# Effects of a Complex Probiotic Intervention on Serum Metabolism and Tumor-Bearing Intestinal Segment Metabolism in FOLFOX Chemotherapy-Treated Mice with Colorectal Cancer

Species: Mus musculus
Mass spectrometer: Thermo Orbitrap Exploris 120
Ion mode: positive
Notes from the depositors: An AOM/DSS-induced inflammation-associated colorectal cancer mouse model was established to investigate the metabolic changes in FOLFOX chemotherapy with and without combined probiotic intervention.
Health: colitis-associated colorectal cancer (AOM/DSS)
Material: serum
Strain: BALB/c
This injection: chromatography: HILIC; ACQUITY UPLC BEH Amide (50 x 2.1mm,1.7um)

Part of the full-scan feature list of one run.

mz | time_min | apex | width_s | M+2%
338.149 | 2.67 | 6.1e5 | 3 | -
619.287 | 2.67 | 5.0e5 | 4 | -
435.251 | 2.67 | 2.2e5 | 8 | -
202.155 | 2.67 | 2.1e5 | 5 | -
282.177 | 2.67 | 2.0e5 | 3 | -
289.198 | 2.67 | 1.8e5 | 3 | -
459.251 | 2.67 | 1.7e5 | 8 | -
149.124 | 2.67 | 1.6e5 | 4 | -
182.058 | 2.67 | 1.5e5 | 3 | -
452.277 | 2.67 | 1.4e5 | 9 | -
165.098 | 2.67 | 1.2e5 | 3 | -
247.176 | 2.68 | 5.9e5 | 3 | -
148.114 | 2.68 | 3.3e5 | 10 | -
292.198 | 2.68 | 2.5e5 | 3 | -
234.127 | 2.68 | 1.6e5 | 3 | -
307.122 | 2.68 | 1.2e5 | 3 | -
172.119 | 2.68 | 9.2e4 | 4 | -
476.277 | 2.68 | 8.4e4 | 9 | -
191.150 | 2.68 | 7.6e4 | 3 | -
176.139 | 2.69 | 7.7e5 | 7 | -
365.207 | 2.69 | 3.5e5 | 3 | -
244.177 | 2.69 | 3.0e5 | 4 | -
417.240 | 2.69 | 2.4e5 | 8 | -
206.150 | 2.69 | 1.4e5 | 8 | -
337.187 | 2.69 | 9.8e4 | 5 | -
248.077 | 2.69 | 6.0e4 | 3 | -
202.118 | 2.71 | 1.0e6 | 6 | -
124.024 | 2.71 | 2.8e5 | 23 | -
194.138 | 2.71 | 1.7e5 | 3 | -
180.978 | 2.71 | 1.5e5 | 10 | -
107.967 | 2.71 | 8.0e4 | 6 | -
273.135 | 2.71 | 7.5e4 | 3 | -
178.086 | 2.72 | 1.5e6 | 3 | -
116.107 | 2.72 | 1.8e5 | 5 | -
158.081 | 2.72 | 1.8e5 | 3 | -
176.066 | 2.72 | 1.8e5 | 4 | -
213.063 | 2.72 | 1.7e5 | 7 | -
152.079 | 2.72 | 1.5e5 | 6 | -
236.074 | 2.72 | 1.4e5 | 5 | -
229.037 | 2.72 | 1.2e5 | 4 | -
566.345 | 2.72 | 1.1e5 | 6 | -
457.233 | 2.72 | 8.2e4 | 10 | -
393.240 | 2.72 | 8.0e4 | 8 | -
248.079 | 2.72 | 7.0e4 | 5 | -
293.079 | 2.72 | 6.9e4 | 4 | -
192.089 | 2.72 | 6.1e4 | 3 | -
143.036 | 2.72 | 6.0e4 | 10 | -
87.100 | 2.73 | 2.1e6 | 3 | -
230.070 | 2.73 | 6.6e5 | 4 | -
342.170 | 2.73 | 5.3e5 | 3 | -
98.975 | 2.73 | 4.5e5 | 23 | -
214.092 | 2.73 | 3.2e5 | 4 | -
199.999 | 2.73 | 3.2e5 | 16 | -
223.084 | 2.73 | 3.1e5 | 5 | -
301.143 | 2.73 | 3.1e5 | 3 | -
260.074 | 2.73 | 3.0e5 | 6 | -
248.043 | 2.73 | 2.7e5 | 10 | -
252.102 | 2.73 | 2.1e5 | 4 | -
271.096 | 2.73 | 1.9e5 | 10 | -
416.261 | 2.73 | 1.8e5 | 3 | -
252.052 | 2.73 | 1.6e5 | 5 | -
255.119 | 2.73 | 1.3e5 | 7 | -
80.049 | 2.73 | 1.2e5 | 6 | -
229.086 | 2.73 | 1.2e5 | 3 | -
276.048 | 2.73 | 1.2e5 | 4 | -
228.196 | 2.73 | 1.2e5 | 8 | -
361.165 | 2.73 | 1.2e5 | 2 | -
131.081 | 2.73 | 1.1e5 | 6 | -
337.142 | 2.73 | 1.1e5 | 3 | -
250.038 | 2.73 | 1.1e5 | 4 | -
319.116 | 2.73 | 1.1e5 | 3 | -
243.053 | 2.73 | 8.1e4 | 5 | -
182.075 | 2.73 | 7.7e4 | 5 | -
192.040 | 2.73 | 6.2e4 | 4 | -
160.097 | 2.73 | 6.1e4 | 3 | -
76.076 | 2.73 | 5.9e4 | 3 | -
130.086 | 2.74 | 2.5e6 | 7 | 19
152.071 | 2.74 | 1.0e6 | 3 | -
394.115 | 2.74 | 6.0e5 | 3 | -
199.001 | 2.74 | 4.5e5 | 22 | -
158.972 | 2.74 | 1.9e5 | 23 | -
223.108 | 2.74 | 1.8e5 | 3 | -
353.088 | 2.74 | 1.6e5 | 3 | -
199.101 | 2.74 | 1.1e5 | 7 | -
260.053 | 2.74 | 9.3e4 | 4 | -
243.134 | 2.74 | 8.7e4 | 3 | -
70.029 | 2.74 | 6.6e4 | 6 | -
126.022 | 2.74 | 6.2e4 | 7 | -
165.051 | 2.75 | 1.1e6 | 18 | -
150.112 | 2.75 | 9.8e5 | 3 | -
108.056 | 2.75 | 5.9e5 | 14 | -
411.050 | 2.75 | 5.1e5 | 4 | -
142.035 | 2.75 | 4.0e5 | 18 | -
427.024 | 2.75 | 3.6e5 | 3 | -
268.129 | 2.75 | 2.7e5 | 3 | -
323.000 | 2.75 | 1.8e5 | 3 | -
243.984 | 2.75 | 1.7e5 | 3 | -
212.074 | 2.75 | 1.4e5 | 3 | -
163.050 | 2.75 | 1.3e5 | 17 | -
157.975 | 2.75 | 1.2e5 | 22 | -
228.010 | 2.75 | 1.1e5 | 3 | -
449.006 | 2.75 | 1.0e5 | 3 | -
225.207 | 2.75 | 8.9e4 | 18 | -
428.099 | 2.75 | 6.7e4 | 3 | -
171.092 | 2.75 | 5.9e4 | 8 | -
506.278 | 2.75 | 5.9e4 | 6 | -
140.002 | 2.76 | 2.7e6 | 16 | -
181.028 | 2.76 | 1.2e6 | 15 | -
72.081 | 2.76 | 1.1e6 | 5 | -
117.048 | 2.76 | 9.7e5 | 10 | -
177.135 | 2.76 | 9.3e5 | 3 | -
276.181 | 2.76 | 8.5e5 | 3 | -
158.012 | 2.76 | 7.0e5 | 17 | -
231.134 | 2.76 | 6.9e5 | 3 | -
83.060 | 2.76 | 5.2e5 | 20 | -
113.071 | 2.76 | 4.9e5 | 10 | -
274.274 | 2.76 | 3.2e5 | 19 | -
332.134 | 2.76 | 3.0e5 | 6 | -
533.152 | 2.76 | 2.8e5 | 3 | -
129.066 | 2.76 | 2.8e5 | 17 | -
200.023 | 2.76 | 2.6e5 | 22 | -
98.071 | 2.76 | 2.6e5 | 15 | -
176.071 | 2.76 | 2.5e5 | 10 | -
169.076 | 2.76 | 2.4e5 | 14 | -
365.047 | 2.76 | 2.4e5 | 3 | -
175.086 | 2.76 | 2.2e5 | 13 | -
200.997 | 2.76 | 1.7e5 | 22 | -
261.144 | 2.76 | 1.7e5 | 5 | -
128.082 | 2.76 | 1.4e5 | 18 | -
189.135 | 2.76 | 1.4e5 | 3 | -
81.045 | 2.76 | 1.3e5 | 16 | -
85.076 | 2.76 | 1.2e5 | 20 | -
125.071 | 2.76 | 1.2e5 | 18 | -
192.113 | 2.76 | 1.2e5 | 7 | -
144.138 | 2.76 | 8.9e4 | 13 | -
175.985 | 2.76 | 8.9e4 | 14 | -
170.129 | 2.76 | 8.7e4 | 11 | -
155.118 | 2.76 | 8.7e4 | 10 | -
166.097 | 2.76 | 7.7e4 | 3 | -
139.123 | 2.76 | 6.9e4 | 12 | -
244.118 | 2.76 | 6.2e4 | 5 | -
220.108 | 2.78 | 2.9e6 | 10 | -
253.116 | 2.78 | 1.9e6 | 3 | -
196.023 | 2.78 | 1.7e6 | 5 | 8
191.081 | 2.78 | 1.7e6 | 7 | -
70.065 | 2.78 | 9.6e5 | 13 | -
89.071 | 2.78 | 9.4e5 | 11 | -
191.105 | 2.78 | 8.1e5 | 5 | -
203.081 | 2.78 | 8.0e5 | 11 | -
161.071 | 2.78 | 7.4e5 | 4 | -
269.090 | 2.78 | 6.7e5 | 3 | -
302.160 | 2.78 | 5.3e5 | 3 | -
122.081 | 2.78 | 5.3e5 | 15 | -
221.042 | 2.78 | 3.9e5 | 3 | -
174.079 | 2.78 | 3.2e5 | 5 | -
349.073 | 2.78 | 2.8e5 | 4 | -
86.060 | 2.78 | 2.8e5 | 4 | -
517.174 | 2.78 | 2.7e5 | 4 | -
249.037 | 2.78 | 2.5e5 | 6 | -
112.087 | 2.78 | 2.1e5 | 18 | -
172.063 | 2.78 | 1.9e5 | 4 | -
146.081 | 2.78 | 1.9e5 | 3 | -
150.078 | 2.78 | 1.8e5 | 3 | -
112.062 | 2.78 | 1.8e5 | 15 | -
188.082 | 2.78 | 1.5e5 | 16 | -
193.097 | 2.78 | 1.5e5 | 13 | -
97.040 | 2.78 | 1.5e5 | 16 | -
162.055 | 2.78 | 1.5e5 | 6 | -
145.076 | 2.78 | 1.3e5 | 13 | -
174.055 | 2.78 | 1.3e5 | 9 | -
87.055 | 2.78 | 1.2e5 | 16 | -
126.066 | 2.78 | 1.1e5 | 16 | -
114.055 | 2.78 | 1.1e5 | 18 | -
185.071 | 2.78 | 1.0e5 | 9 | -
198.124 | 2.78 | 9.8e4 | 18 | -
206.093 | 2.78 | 9.2e4 | 8 | -
350.112 | 2.78 | 9.0e4 | 8 | -
159.113 | 2.78 | 8.8e4 | 12 | -
237.098 | 2.78 | 8.6e4 | 5 | -
216.134 | 2.78 | 7.9e4 | 8 | -
200.128 | 2.78 | 7.4e4 | 4 | -
105.066 | 2.78 | 7.1e4 | 5 | -
124.050 | 2.78 | 6.3e4 | 3 | -
128.101 | 2.78 | 5.9e4 | 3 | -
180.049 | 2.79 | 2.5e6 | 5 | -
230.139 | 2.79 | 1.7e6 | 3 | -
233.063 | 2.79 | 1.2e6 | 6 | -
246.095 | 2.79 | 9.1e5 | 3 | -
291.105 | 2.79 | 2.6e5 | 3 | -
197.103 | 2.79 | 2.3e5 | 3 | -
288.087 | 2.79 | 2.0e5 | 14 | -
262.069 | 2.79 | 1.6e5 | 3 | -
144.113 | 2.79 | 1.5e5 | 16 | -
245.112 | 2.79 | 1.1e5 | 5 | -
183.088 | 2.79 | 1.0e5 | 5 | -
252.157 | 2.79 | 8.8e4 | 5 | -
100.112 | 2.79 | 8.0e4 | 10 | -
287.093 | 2.79 | 7.9e4 | 6 | -
261.077 | 2.79 | 7.6e4 | 4 | -
250.178 | 2.79 | 7.5e4 | 5 | -
187.048 | 2.79 | 6.4e4 | 7 | -
158.067 | 2.80 | 2.4e6 | 3 | -
582.121 | 2.80 | 2.3e6 | 3 | 5
239.100 | 2.80 | 1.3e6 | 3 | -
566.143 | 2.80 | 1.0e6 | 3 | -
224.113 | 2.80 | 7.0e5 | 3 | -
430.316 | 2.80 | 6.6e5 | 3 | -
85.029 | 2.80 | 5.8e5 | 2 | -
267.095 | 2.80 | 4.7e5 | 3 | -
219.136 | 2.80 | 4.5e5 | 3 | -
255.074 | 2.80 | 4.0e5 | 3 | -
402.057 | 2.80 | 3.9e5 | 3 | -
244.079 | 2.80 | 3.8e5 | 5 | -
265.592 | 2.80 | 3.5e5 | 3 | -
159.065 | 2.80 | 2.7e5 | 3 | -
245.075 | 2.80 | 2.3e5 | 3 | -
184.003 | 2.80 | 2.3e5 | 5 | -
283.069 | 2.80 | 2.1e5 | 3 | -
348.078 | 2.80 | 1.9e5 | 5 | -
98.035 | 2.80 | 1.9e5 | 3 | -
115.061 | 2.80 | 1.8e5 | 4 | -
264.145 | 2.80 | 1.8e5 | 3 | -
379.064 | 2.80 | 1.5e5 | 7 | -
245.066 | 2.80 | 1.4e5 | 5 | -
266.173 | 2.80 | 1.4e5 | 13 | -
175.560 | 2.80 | 1.2e5 | 3 | -
548.161 | 2.80 | 1.1e5 | 4 | -
559.117 | 2.80 | 1.1e5 | 3 | -
284.029 | 2.80 | 1.1e5 | 3 | -
360.128 | 2.80 | 9.1e4 | 5 | -
166.098 | 2.80 | 8.8e4 | 3 | -
347.150 | 2.80 | 8.7e4 | 7 | -
177.007 | 2.80 | 7.8e4 | 8 | -
487.034 | 2.80 | 7.1e4 | 4 | -
334.137 | 2.80 | 6.9e4 | 6 | -
200.044 | 2.81 | 1.5e6 | 3 | -
383.116 | 2.81 | 1.5e6 | 5 | -
282.013 | 2.81 | 1.2e6 | 3 | -
140.068 | 2.81 | 1.1e6 | 5 | -
462.077 | 2.81 | 1.0e6 | 3 | -
263.061 | 2.81 | 8.6e5 | 5 | -
323.040 | 2.81 | 8.1e5 | 3 | -
435.058 | 2.81 | 7.7e5 | 3 | -
220.557 | 2.81 | 6.2e5 | 3 | -
116.047 | 2.81 | 6.1e5 | 3 | -
278.574 | 2.81 | 4.5e5 | 3 | -
156.042 | 2.81 | 4.3e5 | 5 | -
266.036 | 2.81 | 4.2e5 | 3 | -
221.025 | 2.81 | 3.1e5 | 6 | -
220.030 | 2.81 | 2.8e5 | 6 | -
459.102 | 2.81 | 2.7e5 | 5 | -
419.081 | 2.81 | 2.6e5 | 3 | -
399.080 | 2.81 | 2.4e5 | 4 | -
437.055 | 2.81 | 2.2e5 | 3 | -
219.019 | 2.81 | 2.0e5 | 5 | -
282.584 | 2.81 | 2.0e5 | 3 | -
158.996 | 2.81 | 2.0e5 | 5 | -
151.039 | 2.81 | 2.0e5 | 3 | -
307.026 | 2.81 | 1.8e5 | 7 | -
386.146 | 2.81 | 1.4e5 | 3 | -
265.058 | 2.81 | 1.3e5 | 11 | -
304.061 | 2.81 | 1.2e5 | 7 | -
339.060 | 2.81 | 1.2e5 | 4 | -
143.019 | 2.81 | 1.1e5 | 4 | -
307.062 | 2.81 | 1.1e5 | 3 | -
296.021 | 2.81 | 1.1e5 | 3 | -
457.162 | 2.81 | 1.0e5 | 14 | -
265.116 | 2.81 | 9.7e4 | 5 | -
142.976 | 2.81 | 9.3e4 | 3 | -
265.077 | 2.81 | 8.5e4 | 3 | -
145.050 | 2.81 | 8.3e4 | 5 | -
303.087 | 2.81 | 8.2e4 | 5 | -
210.073 | 2.81 | 7.4e4 | 4 | -
179.118 | 2.81 | 7.2e4 | 10 | -
238.191 | 2.81 | 6.8e4 | 7 | -
279.039 | 2.82 | 1.4e6 | 6 | -
117.102 | 2.82 | 3.0e5 | 9 | -
363.090 | 2.82 | 2.7e5 | 7 | -
364.055 | 2.82 | 1.8e5 | 5 | -
302.064 | 2.82 | 1.4e5 | 7 | -
229.154 | 2.82 | 1.3e5 | 4 | -
289.072 | 2.82 | 9.7e4 | 5 | -
130.159 | 2.82 | 9.3e4 | 13 | -
184.045 | 2.82 | 9.0e4 | 13 | -
88.087 | 2.82 | 8.9e4 | 16 | -
552.330 | 2.83 | 1.3e6 | 3 | -
278.077 | 2.83 | 1.1e6 | 4 | -
111.017 | 2.83 | 6.7e5 | 7 | -
274.570 | 2.83 | 6.1e5 | 3 | -
256.095 | 2.83 | 5.4e5 | 6 | -
574.314 | 2.83 | 4.6e5 | 3 | -
102.055 | 2.83 | 4.4e5 | 6 | -
212.114 | 2.83 | 3.3e5 | 3 | -
232.049 | 2.83 | 3.2e5 | 3 | -
286.090 | 2.83 | 2.4e5 | 5 | -
386.124 | 2.83 | 2.3e5 | 13 | -
286.108 | 2.83 | 1.4e5 | 8 | -
171.113 | 2.83 | 1.2e5 | 18 | -
291.033 | 2.83 | 9.2e4 | 4 | -
243.134 | 2.83 | 9.1e4 | 3 | -
187.079 | 2.83 | 6.6e4 | 3 | -
104.053 | 2.84 | 2.9e6 | 5 | 5
293.063 | 2.84 | 1.5e6 | 3 | -
259.115 | 2.84 | 1.3e6 | 3 | -
390.106 | 2.84 | 1.3e6 | 7 | -
359.125 | 2.84 | 6.5e5 | 7 | -
530.830 | 2.84 | 4.4e5 | 3 | -
263.074 | 2.84 | 4.1e5 | 7 | -
346.223 | 2.84 | 4.0e5 | 3 | -
275.089 | 2.84 | 3.7e5 | 3 | -
541.817 | 2.84 | 3.3e5 | 3 | -
294.050 | 2.84 | 3.2e5 | 4 | -
430.162 | 2.84 | 2.9e5 | 13 | -
319.103 | 2.84 | 2.8e5 | 3 | -
151.058 | 2.84 | 2.3e5 | 5 | -
215.139 | 2.84 | 2.1e5 | 3 | -
103.087 | 2.84 | 1.9e5 | 4 | -
126.990 | 2.84 | 1.7e5 | 10 | -
87.026 | 2.84 | 1.2e5 | 3 | -
318.059 | 2.84 | 1.1e5 | 6 | -
386.288 | 2.84 | 1.1e5 | 5 | -
202.069 | 2.84 | 9.5e4 | 5 | -
292.127 | 2.84 | 8.4e4 | 5 | -
429.210 | 2.84 | 7.4e4 | 5 | -
302.103 | 2.84 | 7.0e4 | 4 | -
114.066 | 2.85 | 5.5e5 | 19 | -
102.037 | 2.85 | 4.8e5 | 12 | -
348.134 | 2.85 | 4.7e5 | 4 | -
165.066 | 2.85 | 2.8e5 | 17 | -
148.043 | 2.85 | 2.6e5 | 4 | -
116.082 | 2.85 | 2.2e5 | 9 | -
115.087 | 2.85 | 2.2e5 | 12 | -
264.062 | 2.85 | 2.1e5 | 10 | -
161.128 | 2.85 | 1.6e5 | 14 | -
191.139 | 2.85 | 7.1e4 | 10 | -
148.097 | 2.86 | 1.9e6 | 3 | -
221.092 | 2.86 | 1.5e6 | 5 | -
120.048 | 2.86 | 1.2e6 | 12 | -
239.100 | 2.86 | 1.0e6 | 3 | -
246.134 | 2.86 | 6.0e5 | 5 | -
121.040 | 2.86 | 5.5e5 | 3 | -
84.081 | 2.86 | 4.9e5 | 18 | -
255.074 | 2.86 | 4.7e5 | 3 | -
245.149 | 2.86 | 3.3e5 | 9 | -
525.102 | 2.86 | 3.2e5 | 3 | -
184.073 | 2.86 | 3.0e5 | 5 | -
110.071 | 2.86 | 2.6e5 | 16 | -
234.087 | 2.86 | 2.5e5 | 5 | -
249.085 | 2.86 | 2.4e5 | 5 | -
217.118 | 2.86 | 2.3e5 | 2 | -
129.102 | 2.86 | 1.9e5 | 18 | -
297.121 | 2.86 | 1.8e5 | 5 | -
183.113 | 2.86 | 1.5e5 | 18 | -
751.095 | 2.88 | 2.6e6 | 3 | 29
376.051 | 2.88 | 2.4e6 | 3 | -
876.110 | 2.88 | 2.0e6 | 3 | 36
108.011 | 2.88 | 1.6e6 | 3 | -
1018.152 | 2.88 | 9.0e5 | 3 | -
127.021 | 2.88 | 8.9e5 | 3 | -
156.077 | 2.88 | 6.5e5 | 5 | -
204.995 | 2.88 | 5.3e5 | 6 | -
768.122 | 2.88 | 5.1e5 | 3 | -
218.092 | 2.88 | 4.5e5 | 7 | -
656.046 | 2.88 | 4.3e5 | 5 | -
707.563 | 2.88 | 4.3e5 | 4 | -
699.576 | 2.88 | 3.3e5 | 3 | -
895.084 | 2.88 | 2.5e5 | 3 | -
786.601 | 2.88 | 2.2e5 | 5 | -
219.076 | 2.88 | 2.2e5 | 5 | -
843.570 | 2.88 | 2.2e5 | 4 | -
146.980 | 2.88 | 2.1e5 | 9 | -
237.087 | 2.88 | 2.1e5 | 5 | -
763.081 | 2.88 | 2.1e5 | 3 | -
541.018 | 2.88 | 2.0e5 | 3 | -
824.592 | 2.88 | 2.0e5 | 3 | -
887.097 | 2.88 | 1.9e5 | 3 | -
223.006 | 2.88 | 1.7e5 | 3 | -
242.079 | 2.88 | 1.7e5 | 3 | -
1022.092 | 2.88 | 1.5e5 | 3 | -
136.062 | 2.88 | 1.5e5 | 18 | -
1148.115 | 2.88 | 1.5e5 | 3 | -
656.547 | 2.88 | 1.4e5 | 5 | -
1039.079 | 2.88 | 1.4e5 | 3 | -
961.593 | 2.88 | 1.3e5 | 3 | -
960.596 | 2.88 | 1.3e5 | 3 | -
170.092 | 2.88 | 1.1e5 | 4 | -
777.068 | 2.88 | 1.1e5 | 3 | -
375.145 | 2.88 | 8.5e4 | 5 | -
99.055 | 2.88 | 8.0e4 | 12 | -
773.077 | 2.89 | 2.6e6 | 4 | 30
523.048 | 2.89 | 2.3e6 | 4 | 14
398.033 | 2.89 | 1.7e6 | 3 | -
89.035 | 2.89 | 1.4e6 | 15 | -
163.978 | 2.89 | 1.4e6 | 4 | -
539.021 | 2.89 | 8.5e5 | 3 | -
648.063 | 2.89 | 7.0e5 | 5 | 24
585.555 | 2.89 | 6.4e5 | 4 | -
593.540 | 2.89 | 5.0e5 | 5 | -
688.588 | 2.89 | 4.7e5 | 3 | -
101.071 | 2.89 | 4.5e5 | 10 | -
